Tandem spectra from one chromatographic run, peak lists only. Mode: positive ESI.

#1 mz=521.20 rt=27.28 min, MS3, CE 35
peak 210.3528 31; peak 228.0208 115; peak 300.0980 40; peak 318.1499 1000; peak 336.1019 103

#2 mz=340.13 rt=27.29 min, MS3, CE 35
peak 124.8110 40; peak 147.9953 108; peak 224.9930 57; peak 249.9003 1000; peak 268.1407 249

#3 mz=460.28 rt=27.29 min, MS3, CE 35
peak 250.1120 77; peak 340.1319 1000; peak 341.2782 133; peak 388.5171 99; peak 400.1291 243

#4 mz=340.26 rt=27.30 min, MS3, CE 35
peak 112.7111 25; peak 124.9958 102; peak 147.9618 286; peak 250.0869 1000; peak 262.0717 64;
peak 268.2465 150; peak 334.6303 37

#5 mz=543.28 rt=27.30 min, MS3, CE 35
peak 190.0464 38; peak 226.1113 65; peak 250.3694 97; peak 251.2469 23; peak 340.2505 1000;
peak 341.2523 141; peak 358.2800 238; peak 400.4247 81; peak 471.3606 34

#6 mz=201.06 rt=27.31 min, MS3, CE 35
peak 113.6884 23; peak 154.9934 175; peak 173.0576 1000

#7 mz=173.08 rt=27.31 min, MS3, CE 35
peak 86.0164 503; peak 86.9271 1000; peak 110.0655 33; peak 116.9268 52; peak 128.0276 456;
peak 143.0461 57; peak 154.8562 23; peak 155.7433 34

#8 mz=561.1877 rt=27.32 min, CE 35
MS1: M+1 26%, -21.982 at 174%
peak 243.9125 74; peak 245.2776 56; peak 340.2632 1000; peak 349.3725 30; peak 358.0944 32;
peak 460.3445 781; peak 461.3853 107; peak 471.2755 59; peak 472.3248 25; peak 489.3293 293;
peak 517.4730 28; peak 542.7300 24; peak 543.3615 660; peak 544.1846 33

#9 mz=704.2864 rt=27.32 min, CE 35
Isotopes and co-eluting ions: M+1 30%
peak 474.4379 78; peak 553.1653 121; peak 588.9909 1000; peak 659.3506 92

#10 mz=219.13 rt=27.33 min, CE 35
peak 131.9509 442; peak 173.1193 809; peak 201.0629 1000

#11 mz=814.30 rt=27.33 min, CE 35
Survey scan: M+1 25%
peak 521.0806 906; peak 724.1346 754; peak 726.6470 517; peak 769.8163 259; peak 796.2632 1000

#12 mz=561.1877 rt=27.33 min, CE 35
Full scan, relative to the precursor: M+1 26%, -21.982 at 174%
peak 244.0515 30; peak 250.3169 37; peak 340.1565 1000; peak 341.2114 217; peak 358.1325 41;
peak 460.2847 465; peak 461.3601 90; peak 462.2343 29; peak 471.2475 45; peak 489.3484 217;
peak 490.3923 42; peak 491.2003 28; peak 543.2888 824; peak 544.3743 198; peak 545.3349 39

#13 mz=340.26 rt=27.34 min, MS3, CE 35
peak 88.1027 54; peak 148.1454 186; peak 250.1631 1000; peak 268.0333 235

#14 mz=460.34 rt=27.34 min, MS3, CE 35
peak 140.0093 39; peak 235.7804 42; peak 263.8420 231; peak 268.0468 66; peak 340.2569 1000;
peak 341.0438 78; peak 387.9046 69; peak 400.0984 108

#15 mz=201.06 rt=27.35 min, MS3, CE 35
peak 85.8410 28; peak 155.1545 65; peak 156.0031 23; peak 172.4746 139; peak 173.1488 1000

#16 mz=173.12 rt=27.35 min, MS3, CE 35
peak 85.8986 411; peak 86.9766 1000; peak 113.9766 62; peak 117.2305 35; peak 126.0756 22;
peak 128.0754 511; peak 143.0693 40

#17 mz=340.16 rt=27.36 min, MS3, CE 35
peak 125.0116 39; peak 147.9946 298; peak 190.0572 27; peak 250.1442 1000; peak 268.3196 26;
peak 322.1596 41

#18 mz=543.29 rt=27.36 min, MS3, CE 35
peak 250.3998 60; peak 340.2477 1000; peak 358.2177 446

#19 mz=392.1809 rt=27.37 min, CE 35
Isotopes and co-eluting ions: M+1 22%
peak 119.9691 73; peak 166.0609 442; peak 209.1094 47; peak 227.1519 1000; peak 374.3784 28

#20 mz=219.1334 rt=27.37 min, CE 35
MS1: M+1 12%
peak 132.0645 453; peak 173.0083 836; peak 201.0965 1000

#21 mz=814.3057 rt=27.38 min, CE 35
peak 574.4838 85; peak 588.2991 55; peak 688.3472 732; peak 796.2443 1000

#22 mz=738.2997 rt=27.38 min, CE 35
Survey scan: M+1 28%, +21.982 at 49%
peak 223.9246 89; peak 517.1755 137; peak 573.3691 25; peak 641.1162 91; peak 701.8067 109;
peak 720.2081 1000; peak 721.2548 297

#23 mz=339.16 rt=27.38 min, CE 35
peak 115.9182 33; peak 131.8993 24; peak 146.8165 23; peak 165.9962 81; peak 175.0541 285;
peak 261.2167 52; peak 262.2230 52; peak 276.3073 34; peak 277.1447 33; peak 279.1745 1000;
peak 280.1848 305; peak 286.0241 24; peak 303.9313 193; peak 305.1603 137; peak 321.2498 268;
peak 322.1116 173; peak 330.8656 43

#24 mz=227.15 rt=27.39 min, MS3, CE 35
peak 115.9823 267; peak 181.0948 179; peak 209.0803 1000

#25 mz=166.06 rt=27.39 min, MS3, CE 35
peak 120.0217 1000

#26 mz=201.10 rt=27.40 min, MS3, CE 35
peak 155.1038 95; peak 172.5123 107; peak 173.1478 1000

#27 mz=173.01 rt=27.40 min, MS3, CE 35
peak 69.9869 40; peak 86.0862 356; peak 87.0075 1000; peak 127.9911 737; peak 130.9834 53;
peak 143.1123 132; peak 155.9870 31

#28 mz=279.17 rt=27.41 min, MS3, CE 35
peak 96.9970 217; peak 115.0344 436; peak 233.1450 900; peak 261.1578 1000; peak 262.0807 208

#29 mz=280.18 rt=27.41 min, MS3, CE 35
peak 97.5469 46; peak 121.1384 29; peak 144.1295 78; peak 147.1020 36; peak 163.9101 161;
peak 174.1918 79; peak 182.8352 51; peak 220.3710 161; peak 262.1122 1000

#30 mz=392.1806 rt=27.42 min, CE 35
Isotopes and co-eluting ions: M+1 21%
peak 120.0365 35; peak 166.0787 496; peak 209.2594 28; peak 217.0564 28; peak 227.1477 1000;
peak 278.7797 28; peak 280.0082 39

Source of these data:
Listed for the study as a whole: food metagenome, blank sample
Instrument: LTQ-FT (Thermo Fisher Scientific)
Run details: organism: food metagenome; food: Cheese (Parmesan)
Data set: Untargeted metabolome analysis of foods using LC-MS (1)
